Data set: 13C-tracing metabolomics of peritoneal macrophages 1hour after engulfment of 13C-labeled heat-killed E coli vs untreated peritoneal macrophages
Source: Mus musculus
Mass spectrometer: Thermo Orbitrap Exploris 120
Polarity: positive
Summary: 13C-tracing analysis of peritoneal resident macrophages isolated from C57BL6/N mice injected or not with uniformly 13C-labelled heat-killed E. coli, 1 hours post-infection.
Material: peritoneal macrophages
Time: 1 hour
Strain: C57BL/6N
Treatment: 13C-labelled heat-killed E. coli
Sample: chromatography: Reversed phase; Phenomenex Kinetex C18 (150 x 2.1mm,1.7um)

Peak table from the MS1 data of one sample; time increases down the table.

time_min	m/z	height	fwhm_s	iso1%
4.06	303.884	3.9e5	14	-
4.06	143.959	2.8e5	3	-
4.06	174.977	2.1e5	18	-
4.06	127.457	1.1e5	4	-
4.06	156.507	1.1e5	2	-
4.06	175.977	9.9e4	5	-
4.06	165.994	8.0e4	3	-
4.07	197.993	3.1e5	15	-
4.07	91.028	2.6e5	1	-
4.07	494.812	1.1e5	3	-
4.07	163.491	1.1e5	2	-
4.07	168.999	1.0e5	6	-
4.07	115.017	1.0e5	4	-
4.07	241.884	8.9e4	2	-
4.07	131.035	1.4e5	2	-
4.07	402.821	1.4e5	11	-
4.07	175.942	1.2e5	10	-
4.07	214.004	1.2e5	9	-
4.07	148.472	1.0e5	7	-
4.07	481.982	7.1e4	4	-
4.07	305.894	7.1e4	6	-
4.07	135.992	6.6e4	3	-
4.08	128.951	4.4e5	20	-
4.08	258.886	2.3e5	10	-
4.08	274.901	2.2e5	13	-
4.08	182.990	2.0e5	2	-
4.08	78.501	1.5e5	3	-
4.08	182.496	9.0e4	4	-
4.08	456.168	8.7e4	14	-
4.08	138.980	8.3e4	6	-
4.08	232.961	8.2e4	11	-
4.08	127.972	7.2e4	2	-
4.08	96.011	6.8e4	2	-
4.08	138.495	2.7e5	19	-
4.08	263.865	1.0e5	5	-
4.08	120.025	1.0e5	2	-
4.09	227.983	7.4e5	17	-
4.09	101.012	1.8e5	1	-
4.09	143.963	9.7e4	3	-
4.10	275.889	2.0e5	12	-
4.10	135.970	8.8e4	11	-
4.10	114.022	7.1e4	8	-
4.10	126.987	2.4e5	7	-
4.10	238.928	2.3e5	15	-
4.10	99.516	1.8e5	6	-
4.10	182.990	1.7e5	2	-
4.10	249.593	1.1e5	5	-
4.10	486.961	9.7e4	6	-
4.10	277.898	9.6e4	1	-
4.10	165.994	8.5e4	1	-
4.10	148.977	1.1e6	24	-
4.10	156.966	9.6e5	21	-
4.10	111.023	2.8e5	3	-
4.10	118.942	9.4e4	2	-
4.10	320.884	9.4e4	11	-
4.11	115.968	8.6e4	4	-
4.11	115.979	8.3e4	2	-
4.11	383.331	6.7e4	3	-
4.11	111.522	8.8e5	3	-
4.11	133.975	1.8e5	2	-
4.11	97.969	1.7e5	5	-
4.11	101.012	1.2e5	2	-
4.11	185.983	1.0e5	13	-
4.11	177.975	9.9e4	7	-
4.11	201.999	7.9e4	5	-
4.11	215.440	7.6e4	5	-
4.12	112.520	4.4e5	7	-
4.12	187.960	2.1e5	16	-
4.12	177.974	1.3e5	10	-
4.12	167.944	1.0e5	3	-
4.12	224.992	8.5e4	10	-
4.12	251.201	7.4e4	2	-
4.12	225.987	6.9e4	3	-
4.12	186.993	6.6e4	9	-
4.12	190.004	1.8e5	16	-
4.12	210.933	1.5e5	6	-
4.12	158.957	1.0e5	8	-
4.12	227.201	7.4e4	3	-
4.13	145.468	1.1e5	3	-
4.13	281.876	1.0e5	2	-
4.13	119.957	7.1e4	3	-
4.13	158.966	9.3e4	3	-
4.14	115.964	8.9e5	5	-
4.14	176.950	1.2e5	8	-
4.14	426.798	9.4e4	9	-
4.14	89.509	3.8e5	3	-
4.14	154.995	1.4e5	11	-
4.14	120.026	1.2e5	1	-
4.14	288.889	8.5e4	5	-
4.15	172.977	6.4e5	44	-
4.15	159.962	3.9e5	19	-
4.15	155.987	1.4e5	8	-
4.15	94.546	1.0e5	12	-
4.15	139.982	7.7e4	5	-
4.15	279.093	7.6e4	2	-
4.15	232.924	7.3e4	4	-
4.15	308.887	6.6e4	2	-
4.15	119.029	2.5e5	4	-
4.15	69.494	9.2e4	5	-
4.15	79.997	7.4e4	5	-
